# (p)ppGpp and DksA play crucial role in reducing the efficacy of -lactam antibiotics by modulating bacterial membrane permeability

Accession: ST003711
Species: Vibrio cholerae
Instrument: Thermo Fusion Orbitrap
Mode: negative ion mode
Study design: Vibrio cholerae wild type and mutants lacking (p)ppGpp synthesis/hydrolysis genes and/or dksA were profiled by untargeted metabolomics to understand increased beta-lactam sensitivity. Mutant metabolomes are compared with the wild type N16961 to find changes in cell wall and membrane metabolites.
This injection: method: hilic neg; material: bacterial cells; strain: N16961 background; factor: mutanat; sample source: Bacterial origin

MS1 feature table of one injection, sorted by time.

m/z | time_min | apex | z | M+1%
674.5008 | 3.42 | 6.6e3 | - | -
610.6832 | 3.42 | 6.1e3 | - | -
510.6616 | 3.45 | 1.6e4 | - | -
512.6587 | 3.45 | 1.2e4 | - | -
234.1582 | 3.45 | 9.2e3 | - | -
508.6644 | 3.45 | 7.7e3 | - | -
406.9495 | 3.45 | 7.4e3 | - | -
588.5888 | 3.45 | 6.7e3 | - | -
662.5214 | 3.45 | 6.4e3 | - | -
604.5630 | 3.45 | 5.9e3 | - | -
152.9958 | 3.48 | 9.5e3 | - | -
416.9363 | 3.48 | 8.5e3 | - | -
351.0351 | 3.51 | 1.2e4 | - | -
468.2476 | 3.51 | 5.3e3 | - | -
130.0508 | 3.51 | 4.8e3 | - | -
380.8894 | 3.54 | 7.9e3 | - | -
376.9829 | 3.54 | 7.9e3 | - | -
529.8198 | 3.54 | 7.0e3 | - | -
692.3783 | 3.54 | 5.8e3 | - | -
509.5784 | 3.54 | 5.3e3 | - | -
92.0252 | 3.54 | 4.7e3 | - | -
365.0507 | 3.57 | 1.0e4 | - | -
306.0249 | 3.57 | 8.2e3 | - | -
209.8535 | 3.57 | 7.8e3 | - | -
136.9967 | 3.57 | 7.0e3 | - | -
285.2711 | 3.57 | 5.6e3 | - | -
415.9341 | 3.57 | 5.0e3 | - | -
257.1508 | 3.60 | 5.3e3 | - | -
565.9884 | 3.60 | 4.6e3 | - | -
127.0011 | 3.63 | 5.4e4 | - | -
784.6587 | 3.63 | 7.4e3 | - | -
263.9460 | 3.63 | 6.3e3 | - | -
268.0699 | 3.63 | 6.3e3 | - | -
411.8112 | 3.63 | 6.0e3 | - | -
221.0667 | 3.63 | 5.6e3 | - | -
113.0606 | 3.63 | 5.4e3 | - | -
619.6323 | 3.63 | 5.4e3 | - | -
156.0665 | 3.63 | 5.2e3 | - | -
187.0975 | 3.66 | 3.5e4 | - | -
447.7698 | 3.66 | 1.2e4 | - | -
107.0362 | 3.66 | 7.8e3 | - | -
382.8864 | 3.66 | 7.2e3 | - | -
711.5361 | 3.66 | 6.6e3 | - | -
224.1657 | 3.66 | 5.6e3 | - | -
124.0014 | 3.66 | 4.7e3 | - | -
93.0092 | 3.66 | 4.6e3 | - | -
485.7437 | 3.69 | 7.1e3 | - | -
210.0633 | 3.69 | 6.7e3 | - | -
396.1544 | 3.69 | 6.3e3 | - | -
375.8346 | 3.69 | 6.1e3 | - | -
337.8785 | 3.72 | 3.6e4 | - | -
373.8373 | 3.72 | 1.3e4 | - | -
544.8895 | 3.72 | 1.2e4 | - | -
231.1351 | 3.72 | 9.1e3 | - | -
321.9519 | 3.72 | 8.0e3 | - | -
524.8868 | 3.72 | 7.8e3 | - | -
412.9804 | 3.72 | 7.4e3 | - | -
196.0728 | 3.72 | 7.1e3 | - | -
542.8925 | 3.72 | 5.7e3 | - | -
615.6378 | 3.72 | 5.5e3 | - | -
183.1026 | 3.72 | 4.8e3 | - | -
225.9718 | 3.75 | 3.2e4 | - | -
281.9335 | 3.75 | 2.0e4 | - | -
245.9746 | 3.75 | 1.6e4 | - | -
301.9020 | 3.75 | 1.5e4 | - | -
309.9336 | 3.75 | 1.5e4 | - | -
409.8138 | 3.75 | 1.0e4 | - | -
232.0453 | 3.75 | 1.0e4 | - | -
445.7727 | 3.75 | 9.2e3 | - | -
636.7935 | 3.75 | 9.0e3 | - | -
483.7466 | 3.75 | 8.5e3 | - | -
407.8167 | 3.75 | 7.9e3 | - | -
339.8759 | 3.75 | 7.8e3 | - | -
705.5445 | 3.75 | 7.8e3 | - | -
632.7989 | 3.75 | 6.5e3 | - | -
457.7986 | 3.75 | 6.4e3 | - | -
388.6583 | 3.75 | 6.2e3 | - | -
215.0329 | 3.75 | 6.1e3 | - | -
486.9130 | 3.75 | 5.2e3 | - | -
485.7258 | 3.75 | 5.1e3 | - | -
560.8451 | 3.75 | 5.0e3 | - | -
123.0562 | 3.75 | 4.9e3 | - | -
248.0193 | 3.78 | 3.4e4 | - | -
562.8606 | 3.78 | 1.7e4 | - | -
317.9650 | 3.78 | 1.6e4 | - | -
710.7259 | 3.78 | 1.5e4 | - | -
321.9043 | 3.78 | 1.3e4 | - | -
218.0296 | 3.78 | 1.3e4 | - | -
359.2020 | 3.78 | 1.2e4 | - | -
187.0222 | 3.78 | 1.1e4 | - | -
209.9978 | 3.78 | 8.6e3 | - | -
166.0369 | 3.78 | 8.4e3 | - | -
631.6121 | 3.78 | 7.7e3 | - | -
250.9938 | 3.78 | 7.4e3 | - | -
557.6793 | 3.78 | 7.2e3 | - | -
324.9264 | 3.78 | 6.6e3 | - | -
505.7284 | 3.78 | 6.3e3 | - | -
522.8895 | 3.78 | 5.5e3 | - | -
286.9705 | 3.78 | 5.2e3 | - | -
151.0390 | 3.81 | 3.7e4 | - | -
317.9102 | 3.81 | 3.4e4 | - | -
243.9776 | 3.81 | 2.3e4 | - | -
208.0476 | 3.81 | 1.6e4 | - | -
283.9306 | 3.81 | 1.4e4 | - | -
708.7285 | 3.81 | 1.4e4 | - | -
331.9807 | 3.81 | 1.3e4 | - | -
339.0476 | 3.81 | 1.3e4 | - | -
291.9623 | 3.81 | 1.1e4 | - | -
633.6091 | 3.81 | 9.8e3 | - | -
692.7550 | 3.81 | 9.3e3 | - | -
486.9307 | 3.81 | 8.1e3 | - | -
559.6766 | 3.81 | 7.7e3 | - | -
782.6614 | 3.81 | 6.7e3 | - | -
617.6350 | 3.81 | 6.4e3 | - | -
691.5677 | 3.81 | 6.2e3 | - | -
562.8427 | 3.81 | 5.9e3 | - | -
453.2286 | 3.81 | 4.8e3 | - | -
405.9133 | 3.81 | 4.7e3 | - | -
211.8506 | 3.81 | 4.6e3 | - | -
560.8634 | 3.84 | 2.6e4 | - | -
712.7231 | 3.84 | 7.5e3 | - | -
381.8688 | 3.84 | 6.8e3 | - | -
618.8220 | 3.84 | 5.5e3 | - | -
261.9486 | 3.86 | 3.0e4 | - | -
208.0008 | 3.86 | 2.6e4 | - | -
180.0162 | 3.86 | 2.1e4 | - | -
558.8662 | 3.86 | 1.9e4 | - | -
371.8401 | 3.86 | 1.3e4 | - | -
301.0918 | 3.86 | 1.3e4 | - | -
360.9031 | 3.86 | 1.1e4 | - | -
523.6997 | 3.86 | 1.0e4 | - | -
362.9003 | 3.86 | 8.5e3 | - | -
303.9333 | 3.86 | 6.8e3 | - | -
143.0461 | 3.86 | 6.7e3 | - | -
564.8582 | 3.86 | 6.6e3 | - | -
391.8977 | 3.86 | 6.3e3 | - | -
150.0191 | 3.86 | 5.9e3 | - | -
431.7959 | 3.86 | 5.4e3 | - | -
236.0018 | 3.86 | 5.2e3 | - | -
543.7027 | 3.86 | 5.1e3 | - | -
696.7494 | 3.86 | 5.0e3 | - | -
370.9913 | 3.86 | 5.0e3 | - | -
336.8847 | 3.86 | 4.9e3 | - | -
429.7986 | 3.86 | 4.9e3 | - | -
188.0158 | 3.89 | 5.2e4 | - | -
259.9515 | 3.89 | 4.4e4 | - | -
319.9073 | 3.89 | 3.5e4 | - | -
162.9398 | 3.89 | 1.6e4 | - | -
634.7963 | 3.89 | 1.2e4 | - | -
709.5388 | 3.89 | 9.5e3 | - | -
301.9363 | 3.89 | 9.0e3 | - | -
484.9336 | 3.89 | 7.9e3 | - | -
449.7673 | 3.89 | 7.2e3 | - | -
597.6323 | 3.89 | 7.1e3 | - | -
229.0485 | 3.89 | 7.1e3 | - | -
336.1586 | 3.89 | 6.7e3 | - | -
598.8195 | 3.89 | 6.7e3 | - | -
635.6065 | 3.89 | 6.5e3 | - | -
152.0463 | 3.89 | 6.4e3 | - | -
546.8869 | 3.89 | 6.4e3 | - | -
383.8662 | 3.89 | 5.8e3 | - | -
595.6351 | 3.89 | 5.6e3 | - | -
254.9681 | 3.89 | 4.7e3 | - | -
126.0308 | 3.89 | 4.6e3 | - | -
307.9363 | 3.92 | 3.2e4 | - | -
196.0476 | 3.92 | 1.0e4 | - | -
707.5417 | 3.92 | 9.7e3 | - | -
521.7026 | 3.92 | 9.7e3 | - | -
519.7054 | 3.92 | 6.7e3 | - | -
783.4711 | 3.92 | 5.0e3 | - | -
638.7905 | 3.92 | 5.0e3 | - | -
266.0897 | 3.95 | 1.8e4 | - | -
182.0319 | 3.95 | 1.5e4 | - | -
693.5651 | 3.95 | 7.5e3 | - | -
138.0420 | 3.95 | 7.0e3 | - | -
93.0344 | 3.95 | 6.9e3 | - | -
247.1705 | 3.98 | 4.3e4 | - | -
213.0378 | 3.98 | 1.0e4 | - | -
181.0479 | 4.01 | 3.5e4 | - | -
203.1037 | 4.01 | 1.6e4 | - | -
118.9181 | 4.01 | 1.4e4 | - | -
164.8391 | 4.01 | 1.2e4 | - | -
139.9754 | 4.01 | 8.5e3 | - | -
287.1251 | 4.01 | 7.0e3 | - | -
376.7993 | 4.01 | 6.5e3 | - | -
154.0369 | 4.04 | 1.0e4 | - | -
93.0456 | 4.04 | 8.7e3 | - | -
135.0504 | 4.04 | 6.5e3 | - | -
120.9287 | 4.04 | 6.1e3 | - | -
435.6460 | 4.04 | 6.0e3 | - | -
293.0032 | 4.04 | 5.4e3 | - | -
511.5759 | 4.04 | 4.8e3 | - | -
252.8192 | 4.04 | 4.6e3 | - | -
202.8921 | 4.04 | 4.6e3 | - | -
121.9439 | 4.07 | 1.5e4 | - | -
524.5439 | 4.07 | 6.1e3 | - | -
314.8851 | 4.07 | 5.4e3 | - | -
177.0404 | 4.10 | 3.0e4 | - | -
102.9567 | 4.10 | 2.3e4 | - | -
708.3518 | 4.10 | 1.1e4 | - | -
115.9205 | 4.10 | 8.5e3 | - | -
149.0454 | 4.10 | 8.3e3 | - | -
515.1466 | 4.10 | 7.2e3 | - | -
540.1685 | 4.10 | 6.9e3 | - | -
352.7547 | 4.10 | 6.8e3 | - | -
992.1024 | 4.10 | 6.7e3 | - | -
388.6640 | 4.10 | 6.6e3 | - | -
114.9339 | 4.10 | 6.6e3 | - | -
551.1053 | 4.10 | 6.1e3 | - | -
324.9138 | 4.10 | 5.9e3 | - | -
157.9081 | 4.10 | 5.9e3 | - | -
226.9367 | 4.10 | 5.6e3 | - | -
119.9468 | 4.13 | 4.7e4 | - | -
276.8249 | 4.13 | 1.1e4 | - | -
292.8378 | 4.13 | 1.0e4 | - | -
990.1059 | 4.13 | 9.9e3 | - | -
296.0737 | 4.13 | 9.3e3 | - | -
374.8019 | 4.13 | 8.7e3 | - | -
433.6487 | 4.13 | 7.7e3 | - | -
310.8982 | 4.13 | 7.5e3 | - | -
780.2873 | 4.13 | 7.1e3 | - | -
155.9110 | 4.13 | 7.1e3 | - | -
286.8537 | 4.13 | 6.8e3 | - | -
316.7283 | 4.13 | 6.6e3 | - | -
136.0402 | 4.13 | 6.5e3 | - | -
238.8011 | 4.13 | 6.4e3 | - | -
762.3166 | 4.13 | 6.3e3 | - | -
340.7287 | 4.13 | 6.3e3 | - | -
166.8344 | 4.13 | 6.2e3 | - | -
85.0041 | 4.13 | 5.9e3 | - | -
270.7907 | 4.13 | 5.8e3 | - | -
356.7416 | 4.13 | 5.7e3 | - | -
326.7520 | 4.13 | 5.6e3 | - | -
491.6074 | 4.13 | 5.5e3 | - | -
637.5267 | 4.13 | 5.4e3 | - | -
112.9991 | 4.13 | 5.3e3 | - | -
242.2207 | 4.13 | 4.7e3 | - | -
120.9276 | 4.16 | 2.6e4 | - | -
164.8393 | 4.16 | 2.0e4 | - | -
268.7932 | 4.16 | 1.6e4 | - | -
513.1496 | 4.16 | 1.4e4 | - | -
704.3575 | 4.16 | 1.3e4 | - | -
988.1085 | 4.16 | 1.0e4 | - | -
282.8090 | 4.16 | 9.3e3 | - | -
342.7259 | 4.16 | 9.0e3 | - | -
280.8117 | 4.16 | 7.8e3 | - | -
583.5111 | 4.16 | 7.5e3 | - | -
986.1115 | 4.16 | 7.5e3 | - | -
970.1374 | 4.16 | 7.2e3 | - | -
384.8307 | 4.16 | 6.7e3 | - | -
344.7233 | 4.16 | 6.5e3 | - | -
145.9496 | 4.16 | 6.1e3 | - | -
350.7574 | 4.16 | 5.9e3 | - | -
240.7983 | 4.16 | 5.7e3 | - | -
489.6615 | 4.16 | 5.5e3 | - | -
160.9354 | 4.16 | 5.1e3 | - | -
145.0141 | 4.19 | 5.1e4 | - | -
271.0519 | 4.19 | 1.6e4 | - | -
266.7961 | 4.19 | 1.4e4 | - | -
130.9573 | 4.19 | 1.2e4 | - | -
104.9537 | 4.19 | 9.0e3 | - | -
256.9028 | 4.19 | 8.5e3 | - | -
278.0551 | 4.19 | 7.8e3 | - | -
346.9283 | 4.19 | 7.8e3 | - | -
694.3755 | 4.19 | 6.6e3 | - | -
302.8668 | 4.19 | 6.3e3 | - | -
972.1347 | 4.19 | 5.8e3 | - | -
276.8641 | 4.19 | 5.7e3 | - | -
462.5908 | 4.19 | 5.6e3 | - | -
711.4594 | 4.19 | 4.7e3 | - | -
269.0548 | 4.22 | 4.7e4 | - | -
137.9178 | 4.22 | 1.8e4 | - | -
233.0780 | 4.22 | 1.5e4 | - | -
290.8406 | 4.22 | 1.2e4 | - | -
634.4194 | 4.22 | 1.1e4 | - | -
628.4276 | 4.22 | 1.1e4 | - | -
219.9785 | 4.22 | 9.1e3 | - | -
984.1142 | 4.22 | 6.9e3 | - | -
364.7731 | 4.22 | 6.3e3 | - | -
72.0089 | 4.22 | 6.2e3 | - | -
343.7421 | 4.22 | 5.9e3 | - | -
210.9316 | 4.22 | 5.9e3 | - | -
178.9429 | 4.22 | 5.4e3 | - | -
194.9059 | 4.22 | 5.2e3 | - | -
260.8509 | 4.22 | 4.6e3 | - | -
300.8693 | 4.25 | 1.5e4 | - | -
74.0245 | 4.25 | 1.5e4 | - | -
614.4509 | 4.25 | 1.2e4 | - | -
359.1252 | 4.25 | 1.0e4 | - | -
242.0784 | 4.25 | 9.5e3 | - | -
509.5785 | 4.25 | 7.3e3 | - | -
663.4804 | 4.25 | 5.5e3 | - | -
221.8425 | 4.25 | 5.4e3 | - | -
482.5595 | 4.28 | 3.9e4 | - | -
480.5622 | 4.28 | 3.5e4 | - | -
139.0229 | 4.28 | 3.1e4 | - | -
392.6527 | 4.28 | 1.7e4 | - | -
159.0661 | 4.28 | 1.4e4 | - | -
672.4103 | 4.28 | 9.1e3 | - | -
766.3108 | 4.28 | 7.9e3 | - | -
158.1266 | 4.28 | 6.6e3 | - | -
598.4775 | 4.28 | 5.6e3 | - | -
213.8798 | 4.28 | 5.5e3 | - | -
470.5801 | 4.28 | 5.4e3 | - | -
343.0000 | 4.28 | 5.3e3 | - | -
556.4921 | 4.31 | 2.6e4 | - | -
688.3836 | 4.31 | 1.8e4 | - | -
630.4248 | 4.31 | 1.3e4 | - | -
692.3781 | 4.31 | 1.2e4 | - | -
283.7862 | 4.31 | 1.0e4 | - | -
366.7704 | 4.31 | 8.9e3 | - | -
182.9300 | 4.31 | 6.2e3 | - | -
143.9155 | 4.31 | 5.9e3 | - | -
676.4042 | 4.31 | 5.3e3 | - | -
695.4852 | 4.31 | 5.1e3 | - | -
164.8394 | 4.34 | 1.6e4 | - | -
616.4481 | 4.34 | 1.2e4 | - | -
486.5541 | 4.34 | 1.2e4 | - | -
278.8221 | 4.34 | 9.1e3 | - | -
300.7490 | 4.34 | 8.7e3 | - | -
187.0472 | 4.34 | 8.7e3 | - | -
702.3602 | 4.34 | 8.2e3 | - | -
153.0304 | 4.34 | 7.7e3 | - | -
240.0016 | 4.34 | 4.8e3 | - | -
341.7448 | 4.34 | 4.8e3 | - | -
450.6114 | 4.34 | 4.6e3 | - | -
390.6553 | 4.37 | 2.0e4 | - | -
464.5876 | 4.37 | 1.6e4 | - | -
200.0564 | 4.37 | 1.5e4 | - | -
306.0581 | 4.37 | 7.8e3 | - | -
173.0042 | 4.37 | 6.8e3 | - | -
350.7965 | 4.37 | 5.6e3 | - | -
178.9518 | 4.37 | 5.2e3 | - | -
487.6641 | 4.37 | 4.9e3 | - | -
374.6815 | 4.37 | 4.8e3 | - | -
345.7393 | 4.37 | 4.7e3 | - | -
330.6998 | 4.40 | 5.3e4 | - | -
484.5568 | 4.40 | 2.3e4 | - | -
560.4866 | 4.40 | 1.1e4 | - | -
764.3136 | 4.40 | 9.0e3 | - | -
388.6582 | 4.40 | 8.1e3 | - | -
189.0349 | 4.40 | 6.5e3 | - | -
127.0147 | 4.40 | 5.6e3 | - | -
327.1809 | 4.40 | 5.4e3 | - | -
155.0713 | 4.40 | 5.0e3 | - | -
468.2477 | 4.40 | 4.7e3 | - | -
339.2002 | 4.43 | 3.6e4 | 1 | 20
719.4873 | 4.43 | 3.4e4 | - | -
265.1481 | 4.43 | 2.8e4 | - | -
473.2184 | 4.43 | 2.8e4 | - | -
151.0611 | 4.43 | 2.7e4 | - | -
229.1195 | 4.43 | 2.2e4 | - | -
240.7933 | 4.43 | 2.0e4 | - | -
632.4221 | 4.43 | 1.3e4 | - | -
686.3866 | 4.43 | 9.5e3 | - | -
300.0858 | 4.43 | 8.9e3 | - | -
279.0392 | 4.43 | 8.2e3 | - | -
158.9390 | 4.43 | 7.7e3 | - | -
200.1737 | 4.43 | 6.6e3 | - | -
95.0249 | 4.43 | 6.1e3 | - | -
187.0378 | 4.46 | 1.8e4 | - | -
93.0092 | 4.46 | 5.4e3 | - | -
132.0301 | 4.49 | 1.2e4 | - | -
248.0332 | 4.49 | 1.0e4 | - | -
229.0831 | 4.49 | 1.0e4 | - | -
298.1565 | 4.49 | 5.2e3 | - | -
326.1104 | 4.49 | 4.7e3 | - | -
164.0352 | 4.49 | 4.6e3 | - | -
318.9759 | 4.51 | 5.0e4 | 1 | 9
201.9679 | 4.51 | 2.4e4 | - | -
185.9939 | 4.51 | 1.2e4 | - | -
540.7738 | 4.51 | 1.1e4 | - | -
122.0327 | 4.51 | 9.9e3 | - | -
616.7038 | 4.51 | 8.9e3 | - | -
329.0048 | 4.51 | 8.6e3 | - | -
345.9949 | 4.51 | 8.1e3 | - | -
227.9606 | 4.51 | 7.2e3 | - | -
450.8673 | 4.51 | 6.5e3 | - | -
274.8667 | 4.51 | 5.0e3 | - | -
119.0249 | 4.51 | 4.9e3 | - | -
392.9086 | 4.54 | 2.3e4 | - | -
468.8383 | 4.54 | 1.6e4 | - | -
238.0044 | 4.54 | 1.6e4 | - | -
147.0450 | 4.54 | 1.5e4 | - | -
542.7711 | 4.54 | 1.5e4 | - | -
173.0819 | 4.54 | 1.4e4 | - | -
303.0020 | 4.54 | 1.2e4 | - | -
470.8356 | 4.54 | 9.1e3 | - | -
544.7686 | 4.54 | 7.8e3 | - | -
169.8771 | 4.54 | 7.7e3 | - | -
206.0170 | 4.54 | 7.6e3 | - | -
526.7971 | 4.54 | 6.8e3 | - | -
396.9028 | 4.54 | 6.7e3 | - | -
452.8644 | 4.54 | 6.1e3 | - | -
254.9681 | 4.54 | 5.9e3 | - | -
240.9524 | 4.54 | 5.6e3 | - | -
692.6336 | 4.54 | 5.0e3 | - | -
394.9056 | 4.57 | 1.8e4 | - | -
466.8411 | 4.57 | 1.4e4 | - | -
262.0489 | 4.57 | 7.7e3 | - | -
